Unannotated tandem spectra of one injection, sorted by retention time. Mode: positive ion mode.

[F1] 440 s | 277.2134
m/z	intensidad
97.0524	211
125.0476	999
138.0548	544
149.0257	494

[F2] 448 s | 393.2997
m/z	intensidad
121.1015	19
152.0830	20
155.0083	22
165.0906	37
375.2914	305
376.2937	91
393.2999	999

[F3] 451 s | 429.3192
m/z	intensidad
158.9640	142
165.0930	53
226.9495	50
429.3204	999

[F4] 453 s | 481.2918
m/z	intensidad
93.0721	41
95.0879	60
98.9850	300
109.1024	45
155.0100	999
173.0243	89
229.0454	44
313.2716	291
341.3084	113

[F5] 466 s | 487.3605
m/z	intensidad
98.9844	39
155.0103	79
176.9926	233
195.0038	213
251.0283	423
313.2720	84
399.2287	110
417.2334	69
487.3613	999

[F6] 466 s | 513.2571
m/z	intensidad
124.9367	62
155.0102	33
198.9737	999
199.9782	46
216.9869	67
339.2907	121
340.2923	47
421.2100	831
422.2154	174
513.2602	304

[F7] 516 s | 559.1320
m/z	intensidad
184.8889	37
198.9746	207
299.0658	22
357.0727	30
377.2045	35
465.2345	276
466.2418	32
557.2833	83
559.1332	999

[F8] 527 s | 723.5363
m/z	intensidad
86.0955	33
146.9832	65
184.0733	999
185.0782	76
540.4734	265
541.4778	117
542.4957	49
664.4643	176
665.4770	101
666.4765	72
723.5466	134

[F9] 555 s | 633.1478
m/z	intensidad
184.8869	48
264.2694	133
631.4570	38
633.1514	999

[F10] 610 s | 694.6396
m/z	intensidad
90.9783	83
184.8917	57
190.9012	999
191.9018	107
208.9102	94
226.9493	52
239.2339	52
284.8163	69
290.2816	105
291.2878	57
308.2983	109
326.3078	130
342.7726	54
344.3146	98
352.8020	47
551.5046	265
552.5079	57
674.6471	171
675.6498	115
676.6451	54

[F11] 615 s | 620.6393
m/z	intensidad
125.9898	39
284.8152	82
287.9455	39
289.9422	47
292.9209	47
309.9486	42
331.9546	107
333.9513	38
351.9630	95
353.9545	54
373.9635	48
393.9702	248
413.9771	138
415.9729	98
455.9895	173
475.9931	168
477.9882	363
478.9932	67
540.0067	999
541.0078	92
558.0163	271
559.0219	41

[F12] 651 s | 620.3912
m/z	intensidad
90.9781	233
158.9648	238
164.9210	85
216.9220	152
226.9527	165
245.9344	77
269.9351	80
289.9416	78
331.9613	98
373.9639	120
382.1979	240
383.2068	77
393.9681	148
413.9816	97
415.9678	150
455.9886	218
475.9951	148
477.9879	461
540.0050	999
541.0107	131
558.0187	272
620.3913	588

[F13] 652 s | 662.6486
m/z	intensidad
90.9768	67
158.9646	277
226.9501	132
252.2691	111
264.2682	999
265.2727	232
282.2809	172
283.2820	34
644.6329	71
645.6330	32

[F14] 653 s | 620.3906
m/z	intensidad
80.9492	111
90.9766	150
158.9637	277
216.9211	499
218.9197	125
226.9515	203
269.9326	164
331.9527	150
347.0995	100
351.9547	98
382.1981	196
393.9678	203
413.9830	190
415.9691	194
455.9853	260
457.9841	119
475.9991	202
477.9897	482
540.0054	999
541.0130	111
558.0156	480
620.3907	720

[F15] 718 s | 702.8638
m/z	intensidad
90.9773	46
158.9641	262
226.9513	999
227.9544	34
294.9390	57
362.9254	153
430.9136	54

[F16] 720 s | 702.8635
m/z	intensidad
90.9767	44
158.9642	200
226.9516	999
227.9551	42
294.9403	62
362.9272	124
430.9138	51

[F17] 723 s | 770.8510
m/z	intensidad
90.9765	44
158.9640	167
226.9510	999
227.9550	37
294.9390	71
362.9256	241
430.9142	134

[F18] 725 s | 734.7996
m/z	intensidad
90.9771	58
158.9639	320
226.9510	999
227.9562	38
294.9385	67
362.9258	169
430.9136	88
673.4962	46
691.5079	39

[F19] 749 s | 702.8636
m/z	intensidad
90.9772	72
158.9640	231
226.9514	999
227.9556	40
294.9395	50
362.9254	169
430.9143	69

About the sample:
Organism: Kyphosus vaigiensis
MS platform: maXis
Preparation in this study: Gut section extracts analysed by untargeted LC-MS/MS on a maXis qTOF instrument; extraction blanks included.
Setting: farmed
Material: hindgut
Treatment: Gracilaria diet
Study: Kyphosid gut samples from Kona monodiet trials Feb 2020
